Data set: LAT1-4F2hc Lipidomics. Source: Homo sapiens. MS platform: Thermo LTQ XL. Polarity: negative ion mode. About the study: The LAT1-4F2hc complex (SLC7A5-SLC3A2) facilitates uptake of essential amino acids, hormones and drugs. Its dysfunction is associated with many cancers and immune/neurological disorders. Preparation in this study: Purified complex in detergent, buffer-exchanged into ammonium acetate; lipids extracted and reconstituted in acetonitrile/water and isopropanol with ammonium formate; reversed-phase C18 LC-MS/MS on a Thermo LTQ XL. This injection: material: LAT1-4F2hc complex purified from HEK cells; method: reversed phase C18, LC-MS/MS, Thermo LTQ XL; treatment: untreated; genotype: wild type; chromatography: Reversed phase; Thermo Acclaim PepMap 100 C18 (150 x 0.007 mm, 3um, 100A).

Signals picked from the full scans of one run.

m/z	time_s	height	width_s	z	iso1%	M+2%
566.341	874	8.7e4	74	1	24	-
1111.419	874	8.3e4	92	1	66	21
1357.788	874	7.7e4	34	2	183	-
1101.390	874	7.0e4	93	1	56	-
827.436	874	6.9e4	128	-	-	-
907.455	874	6.8e4	74	1	50	-
967.478	874	6.0e4	74	1	68	-
1773.885	874	5.3e4	42	1	84	-
875.452	883	5.9e6	153	1	48	37
1033.402	883	9.9e4	93	1	53	26
1364.787	883	5.6e4	42	2	196	-
401.083	890	4.0e6	41	1	5	10
447.087	890	5.7e5	41	-	-	-
402.081	890	4.7e5	41	-	-	-
478.289	890	3.0e5	40	-	-	-
545.030	890	2.0e5	32	-	-	-
437.058	890	7.9e4	40	-	-	-
449.084	890	5.3e4	32	-	-	-
543.051	898	7.8e5	41	1	13	8
461.048	898	6.8e4	50	-	-	-
701.050	898	5.3e4	41	-	-	-
723.426	898	5.1e4	57	-	-	-
1003.562	906	7.1e6	42	1	50	19
1039.538	906	2.8e6	42	1	59	43
765.401	906	1.4e6	49	1	43	9
755.372	906	1.1e6	42	1	38	25
671.261	906	3.5e5	26	-	-	-
681.289	906	2.3e5	26	-	-	-
1139.534	906	1.7e5	42	1	61	-
833.387	906	1.5e5	42	1	40	-
1061.517	906	8.3e4	42	1	63	-
436.278	906	5.3e4	50	-	-	-
1165.481	906	5.2e4	34	-	-	-
1071.546	915	6.1e5	42	1	55	18
719.394	915	5.0e5	42	1	34	6
1097.494	915	3.1e5	42	1	47	57
1107.523	915	2.9e5	42	1	50	27
1117.551	915	2.3e5	42	1	54	-
425.253	915	1.3e5	42	-	-	-
1027.559	915	1.1e5	42	1	58	-
1207.519	915	1.1e5	42	1	68	-
1129.504	915	1.0e5	42	1	52	-
1185.538	915	7.2e4	33	-	-	-
1197.490	915	6.8e4	42	1	61	-
1175.509	915	6.0e4	34	-	-	-
1155.452	915	5.7e4	34	-	-	-
1157.449	915	5.7e4	34	-	-	-
877.486	924	8.6e5	33	1	43	23
841.509	924	6.6e5	33	1	37	9
887.513	924	4.9e5	33	1	40	-
420.284	924	4.5e5	33	-	-	-
403.061	924	2.6e5	25	-	-	-
955.500	924	2.1e5	42	1	44	-
480.305	924	1.2e5	42	-	-	-
422.281	924	1.2e5	33	-	-	-
430.313	924	1.0e5	33	-	-	-
475.100	924	9.1e4	33	-	-	-
935.443	924	6.0e4	33	-	-	-
557.104	932	3.5e6	24	1	30	13
485.065	932	2.1e6	24	1	17	9
593.079	932	1.0e5	24	-	-	-
945.472	932	1.0e5	33	-	-	-
599.314	932	6.5e4	50	-	-	-
617.068	932	6.3e4	50	-	-	-
513.058	940	1.6e5	24	-	-	-
571.488	940	1.5e5	40	1	34	-
557.473	940	1.3e5	32	1	30	-
469.033	940	7.7e4	24	-	-	-
441.297	948	3.3e5	41	1	27	-
463.302	948	3.3e5	40	1	19	-
457.292	948	3.1e5	49	1	25	-
667.525	948	1.1e5	32	1	43	-
439.281	948	8.4e4	41	1	27	-
458.325	948	5.9e4	40	-	-	-
641.086	956	4.2e6	33	1	31	15
543.052	956	2.7e6	33	1	30	14
473.279	956	8.0e5	41	1	30	3
659.051	956	5.5e5	25	-	-	-
625.054	956	2.4e5	49	-	-	-
661.047	956	2.2e5	25	-	-	-
603.363	956	9.1e4	25	-	-	-
825.101	964	3.2e6	26	1	45	25
585.505	964	6.8e5	34	1	37	6
511.338	964	8.8e4	75	-	-	-
815.074	973	2.6e6	26	1	46	56
797.108	973	1.1e6	26	1	42	17
1035.333	973	4.0e5	26	-	-	-
459.191	973	9.1e4	52	-	-	-
449.163	973	8.2e4	60	-	-	-
507.120	973	7.1e4	60	-	-	-
489.273	973	6.8e4	51	-	-	-
439.134	973	5.8e4	60	-	-	-
585.136	973	5.7e4	60	-	-	-
533.451	982	2.1e5	52	1	26	-
935.697	982	9.9e4	26	-	-	-
725.465	990	9.3e5	35	1	44	9
715.436	990	8.1e5	35	1	34	28
679.459	990	7.4e5	35	1	39	-
793.451	990	3.0e5	35	1	36	-
783.422	990	1.5e5	35	-	-	-
773.393	990	1.1e5	35	-	-	-
559.466	990	6.7e4	35	1	34	-
775.390	990	6.2e4	35	-	-	-
861.437	990	5.4e4	35	-	-	-
613.538	999	2.5e6	34	1	39	8
517.149	999	8.8e4	60	-	-	-
403.304	1008	1.4e6	35	1	25	-
639.552	1008	4.8e5	43	1	33	-
486.357	1008	1.9e5	26	-	-	-
723.589	1008	1.7e5	26	-	-	-
627.552	1008	1.3e5	44	1	37	-
1277.570	1025	9.9e4	54	1	65	-
1335.528	1025	7.1e4	54	-	-	-
1399.790	1035	1.2e5	37	1	86	-
1435.766	1035	8.1e4	37	-	-	-
641.568	1053	2.3e5	36	1	38	-
419.236	1053	1.2e5	36	-	-	-
409.207	1053	9.0e4	45	-	-	-
732.512	1053	7.5e4	27	-	-	-
477.194	1053	7.3e4	45	-	-	-
487.223	1053	6.7e4	45	-	-	-
535.152	1053	6.5e4	36	-	-	-
545.181	1053	5.7e4	45	-	-	-
567.532	1061	1.5e5	36	-	-	-
1427.821	1070	5.1e5	36	1	75	34
821.140	1070	3.5e5	27	-	-	-
1463.797	1070	2.7e5	36	1	75	56
1401.805	1070	2.3e5	36	1	72	32
1437.782	1070	1.4e5	36	1	80	50
485.065	1070	1.2e5	36	-	-	-
867.180	1070	1.1e5	27	-	-	-
557.104	1070	8.4e4	45	-	-	-
1521.753	1070	5.4e4	36	1	72	70
790.479	1080	9.8e4	45	-	-	-
1189.748	1080	5.2e4	27	-	-	-
748.510	1089	1.4e6	36	1	47	-
738.481	1089	4.9e5	36	1	37	-
816.495	1089	3.5e5	36	1	37	-
796.438	1089	1.1e5	36	-	-	-
884.481	1089	9.3e4	27	-	-	-
798.434	1089	6.3e4	27	-	-	-
774.525	1098	1.1e6	36	1	50	10
764.495	1098	3.7e5	36	1	43	-
842.510	1098	2.6e5	36	1	44	-
832.482	1098	1.3e5	36	1	45	-
822.452	1098	8.7e4	36	1	36	-
409.308	1098	6.0e4	45	-	-	-
624.400	1107	1.3e6	35	1	43	-
800.539	1107	1.8e5	43	1	43	-
686.473	1115	5.8e5	34	-	-	-
1430.841	1115	8.6e4	34	1	48	-
762.523	1115	5.9e4	26	-	-	-
483.345	1124	6.8e5	25	1	37	-
818.510	1124	2.0e5	42	-	-	-
712.487	1124	8.3e4	33	1	42	-
742.491	1124	7.6e4	51	1	53	-
750.526	1132	9.6e5	25	1	41	-
740.497	1132	3.0e5	25	-	-	-
1175.764	1132	1.7e5	33	-	-	-
882.425	1132	1.4e5	32	1	42	92
960.441	1132	9.6e4	32	-	-	-
815.545	1132	8.9e4	24	-	-	-
942.380	1132	7.8e4	32	1	39	40
1038.456	1132	6.7e4	32	-	-	-
940.382	1132	5.4e4	32	-	-	-
950.412	1132	5.4e4	32	-	-	-
776.541	1140	5.3e6	32	1	42	11
766.513	1140	1.3e6	40	1	47	30
844.526	1140	9.6e5	32	1	48	11
747.562	1140	5.5e5	32	1	38	7
824.468	1140	3.9e5	32	1	37	56
912.511	1140	3.0e5	32	1	45	-
902.483	1140	2.9e5	32	1	45	22
716.518	1140	1.7e5	32	1	36	-
892.455	1140	1.5e5	32	1	44	56
737.532	1140	1.3e5	32	-	-	-
970.469	1140	1.3e5	32	1	42	23
836.490	1140	1.2e5	32	-	-	-
790.553	1140	1.0e5	32	1	45	-
980.498	1140	9.2e4	32	-	-	-
802.554	1148	2.7e6	32	1	46	-
745.498	1148	1.1e6	24	1	52	9
792.525	1148	7.6e5	32	1	43	24
870.539	1148	5.8e5	32	1	48	-
719.480	1148	4.6e5	48	1	37	7
850.481	1148	1.7e5	32	-	-	-
852.477	1148	8.7e4	32	-	-	-
742.533	1148	7.1e4	32	-	-	-
908.439	1148	6.4e4	47	-	-	-
816.566	1148	5.6e4	24	-	-	-
833.511	1156	1.0e6	23	-	-	-
807.494	1156	3.0e5	31	1	45	-
828.568	1156	2.4e5	31	1	43	-
771.510	1156	2.0e5	40	1	39	-
797.525	1156	1.6e5	23	1	44	-
818.538	1156	6.7e4	31	1	54	-
688.486	1164	9.0e5	32	1	37	-
734.526	1164	9.4e4	31	-	-	-
485.360	1171	1.3e7	32	1	29	4
714.502	1171	3.3e6	32	1	41	9
